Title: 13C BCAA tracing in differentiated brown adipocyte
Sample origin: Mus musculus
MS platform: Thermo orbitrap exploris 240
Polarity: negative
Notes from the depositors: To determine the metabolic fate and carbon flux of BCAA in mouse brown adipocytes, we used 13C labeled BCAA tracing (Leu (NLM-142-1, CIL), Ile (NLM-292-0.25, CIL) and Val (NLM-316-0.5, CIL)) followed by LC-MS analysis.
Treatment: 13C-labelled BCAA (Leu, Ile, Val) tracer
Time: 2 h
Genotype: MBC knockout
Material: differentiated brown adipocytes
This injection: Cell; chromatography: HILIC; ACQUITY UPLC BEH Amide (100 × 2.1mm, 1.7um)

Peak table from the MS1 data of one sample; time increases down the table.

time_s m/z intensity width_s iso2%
32 215.0328 6.7e5 1 -
32 227.2017 4.9e5 3 -
32 241.2174 4.5e5 1 -
32 305.0820 4.1e5 1 -
32 114.9363 4.1e5 1 -
32 279.1636 4.1e5 1 -
32 213.0557 4.0e5 1 -
32 87.0087 4.0e5 2 -
32 417.2102 3.9e5 2 -
32 269.2486 3.4e5 2 -
32 242.0518 2.8e5 1 -
32 435.2960 2.6e5 1 -
32 217.0298 2.4e5 1 -
32 229.0506 2.3e5 1 -
32 463.3276 2.1e5 1 -
32 137.0244 1.9e5 1 -
32 134.0472 1.8e5 5 -
32 168.9893 1.6e5 1 -
32 185.0608 1.2e5 1 -
32 313.1915 1.2e5 3 -
32 241.0722 1.2e5 1 -
32 341.2221 1.1e5 1 -
32 111.0200 1.0e5 10 -
32 321.2105 1.0e5 1 -
32 112.9993 9.9e4 5 -
32 212.9793 9.9e4 3 -
32 115.0401 9.5e4 2 -
32 171.1026 8.4e4 4 -
32 113.0244 8.2e4 1 -
32 153.0306 8.0e4 3 -
32 182.0095 7.5e4 2 -
32 115.0037 7.1e4 2 -
32 181.0254 7.0e4 1 -
32 87.0199 6.4e4 1 -
32 465.3042 8.2e5 1 -
32 227.9973 7.8e5 1 -
32 365.2668 7.2e5 3 -
32 353.1998 6.2e5 1 -
32 179.0561 5.7e5 1 -
32 126.9050 5.0e5 3 -
